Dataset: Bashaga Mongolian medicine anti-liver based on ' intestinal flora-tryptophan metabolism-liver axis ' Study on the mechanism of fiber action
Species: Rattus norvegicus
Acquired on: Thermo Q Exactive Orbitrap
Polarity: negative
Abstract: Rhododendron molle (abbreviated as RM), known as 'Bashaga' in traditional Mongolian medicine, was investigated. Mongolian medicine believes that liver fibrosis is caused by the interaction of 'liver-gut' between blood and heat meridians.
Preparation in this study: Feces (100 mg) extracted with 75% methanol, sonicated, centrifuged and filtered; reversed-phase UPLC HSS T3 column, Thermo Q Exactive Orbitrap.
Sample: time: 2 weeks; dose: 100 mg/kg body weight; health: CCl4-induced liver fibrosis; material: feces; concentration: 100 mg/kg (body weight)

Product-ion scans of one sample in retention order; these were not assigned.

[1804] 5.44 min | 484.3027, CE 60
<peaks>
61.987 -> 1.00
121.105 -> 0.02
319.689 -> 0.03
356.738 -> 0.03
</peaks>

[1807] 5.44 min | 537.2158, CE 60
<peaks>
61.987 -> 0.25
70.896 -> 0.13
79.956 -> 0.70
96.959 -> 1.00
143.853 -> 0.15
354.893 -> 0.23
391.290 -> 0.26
520.533 -> 0.18
</peaks>

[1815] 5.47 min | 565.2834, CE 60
<peaks>
61.987 -> 0.11
79.956 -> 0.60
91.055 -> 0.06
95.951 -> 0.10
96.959 -> 1.00
280.909 -> 0.06
296.225 -> 0.07
339.702 -> 0.08
</peaks>

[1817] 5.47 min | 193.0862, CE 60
<peaks>
61.987 -> 0.40
101.924 -> 0.24
131.000 -> 0.09
177.055 -> 1.00
193.086 -> 0.20
</peaks>

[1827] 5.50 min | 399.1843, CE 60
<peaks>
79.956 -> 1.00
91.884 -> 0.04
95.951 -> 0.07
96.106 -> 0.07
96.959 -> 0.20
112.012 -> 0.05
131.105 -> 0.05
287.909 -> 0.05
</peaks>

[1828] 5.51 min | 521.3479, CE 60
<peaks>
61.987 -> 0.85
78.957 -> 1.00
79.956 -> 0.30
96.959 -> 0.40
177.057 -> 0.21
209.985 -> 0.22
217.793 -> 0.23
226.023 -> 0.21
371.323 -> 0.21
</peaks>

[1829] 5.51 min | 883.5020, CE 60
<peaks>
349.965 -> 0.80
521.015 -> 1.00
689.799 -> 0.95
809.231 -> 0.86
859.107 -> 0.85
</peaks>

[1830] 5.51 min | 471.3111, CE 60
<peaks>
61.987 -> 1.00
62.068 -> 0.46
73.939 -> 0.44
79.956 -> 0.39
94.947 -> 0.47
240.226 -> 0.41
248.244 -> 0.48
</peaks>

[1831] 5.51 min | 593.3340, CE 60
<peaks>
59.012 -> 0.70
61.987 -> 1.00
122.059 -> 0.68
134.096 -> 0.76
374.114 -> 0.69
383.418 -> 0.69
429.808 -> 0.81
</peaks>

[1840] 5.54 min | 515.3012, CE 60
<peaks>
61.987 -> 0.28
79.956 -> 0.21
96.958 -> 1.00
134.869 -> 0.21
212.105 -> 0.21
416.137 -> 0.21
419.856 -> 0.21
500.676 -> 0.21
</peaks>

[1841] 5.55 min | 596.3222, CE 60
<peaks>
61.987 -> 0.08
78.013 -> 0.07
84.001 -> 0.07
98.947 -> 0.07
131.036 -> 0.13
132.044 -> 0.52
142.187 -> 0.08
144.044 -> 0.08
147.031 -> 0.11
160.039 -> 1.00
162.055 -> 0.17
223.268 -> 0.08
310.008 -> 0.07
365.974 -> 0.08
419.809 -> 0.08
453.246 -> 0.09
514.415 -> 0.11
</peaks>

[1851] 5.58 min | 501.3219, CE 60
<peaks>
60.992 -> 0.13
61.987 -> 1.00
98.027 -> 0.13
356.099 -> 0.12
374.366 -> 0.15
495.248 -> 0.14
496.294 -> 0.14
501.325 -> 0.26
</peaks>

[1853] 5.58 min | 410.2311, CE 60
<peaks>
61.086 -> 0.06
76.102 -> 0.07
78.958 -> 1.00
150.089 -> 0.08
155.152 -> 0.07
</peaks>

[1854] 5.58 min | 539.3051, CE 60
<peaks>
51.941 -> 0.03
61.987 -> 0.20
79.956 -> 0.21
96.959 -> 1.00
457.758 -> 0.04
</peaks>

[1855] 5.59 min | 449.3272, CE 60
<peaks>
53.854 -> 0.19
53.940 -> 0.19
56.435 -> 0.20
59.639 -> 0.21
89.415 -> 0.22
92.343 -> 1.00
94.482 -> 0.22
96.906 -> 0.23
117.185 -> 0.20
147.009 -> 0.26
</peaks>

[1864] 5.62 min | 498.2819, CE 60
<peaks>
61.987 -> 1.00
74.072 -> 0.02
160.183 -> 0.02
265.844 -> 0.02
</peaks>

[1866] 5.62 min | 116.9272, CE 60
<peaks>
50.626 -> 0.02
51.121 -> 0.03
51.728 -> 0.02
53.532 -> 0.02
54.102 -> 0.02
54.353 -> 0.03
55.142 -> 0.03
58.454 -> 0.03
73.368 -> 0.03
85.446 -> 0.03
90.161 -> 0.03
96.311 -> 0.03
99.924 -> 1.00
100.924 -> 0.05
116.927 -> 0.07
</peaks>

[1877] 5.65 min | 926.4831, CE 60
<peaks>
86.073 -> 0.70
108.095 -> 0.65
145.944 -> 0.91
521.009 -> 1.00
</peaks>

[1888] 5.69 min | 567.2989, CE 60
<peaks>
61.987 -> 0.02
79.956 -> 0.23
80.964 -> 0.04
95.951 -> 0.05
96.959 -> 1.00
129.969 -> 0.01
220.827 -> 0.01
276.340 -> 0.01
277.817 -> 0.01
367.891 -> 0.01
438.661 -> 0.01
459.218 -> 0.02
475.253 -> 0.02
505.301 -> 0.01
567.298 -> 0.04
</peaks>

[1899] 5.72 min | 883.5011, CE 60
<peaks>
87.924 -> 0.26
103.919 -> 0.99
129.873 -> 0.23
445.205 -> 1.00
799.610 -> 0.30
</peaks>

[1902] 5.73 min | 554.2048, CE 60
<peaks>
61.987 -> 1.00
67.913 -> 0.05
71.012 -> 0.08
79.956 -> 0.55
87.924 -> 0.06
95.950 -> 0.05
96.958 -> 0.70
162.838 -> 0.09
210.866 -> 0.05
267.227 -> 0.05
316.908 -> 0.05
442.372 -> 0.06
</peaks>

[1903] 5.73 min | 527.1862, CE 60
<peaks>
61.987 -> 0.43
79.956 -> 0.51
80.964 -> 0.11
96.959 -> 1.00
125.845 -> 0.09
199.828 -> 0.10
265.757 -> 0.10
442.390 -> 0.11
520.787 -> 0.13
523.777 -> 0.10
</peaks>

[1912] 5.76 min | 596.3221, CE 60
<peaks>
59.012 -> 0.76
61.987 -> 0.31
63.908 -> 0.15
82.026 -> 0.15
131.036 -> 0.26
132.044 -> 0.62
134.097 -> 0.71
160.039 -> 1.00
467.326 -> 0.17
520.995 -> 0.26
569.198 -> 0.25
588.683 -> 0.17
</peaks>

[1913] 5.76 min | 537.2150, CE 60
<peaks>
61.987 -> 0.23
79.956 -> 0.26
95.951 -> 0.05
96.959 -> 1.00
103.919 -> 0.05
227.255 -> 0.04
231.733 -> 0.04
391.288 -> 0.17
393.427 -> 0.05
445.203 -> 0.10
</peaks>

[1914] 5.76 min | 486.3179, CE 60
<peaks>
61.987 -> 1.00
</peaks>

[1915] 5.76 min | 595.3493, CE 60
<peaks>
51.068 -> 0.08
59.012 -> 1.00
61.987 -> 0.37
94.065 -> 0.20
95.036 -> 0.09
96.080 -> 0.10
99.966 -> 0.09
106.065 -> 0.12
124.075 -> 0.35
132.044 -> 0.12
134.096 -> 0.91
160.039 -> 0.18
232.864 -> 0.09
290.963 -> 0.10
470.417 -> 0.11
</peaks>

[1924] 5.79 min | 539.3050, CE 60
<peaks>
61.987 -> 0.15
67.943 -> 0.03
79.956 -> 0.25
80.964 -> 0.04
96.959 -> 1.00
98.954 -> 0.06
273.835 -> 0.03
273.866 -> 0.04
534.337 -> 0.04
</peaks>

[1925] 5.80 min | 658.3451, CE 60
<peaks>
61.987 -> 1.00
</peaks>

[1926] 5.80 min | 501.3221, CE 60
<peaks>
59.890 -> 0.27
61.987 -> 1.00
73.990 -> 0.23
83.049 -> 0.30
85.028 -> 0.29
261.295 -> 0.26
261.900 -> 0.27
501.320 -> 0.34
</peaks>

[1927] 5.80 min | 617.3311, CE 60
<peaks>
61.987 -> 0.71
120.081 -> 1.00
218.080 -> 0.62
262.082 -> 0.52
276.955 -> 0.50
449.195 -> 0.64
</peaks>
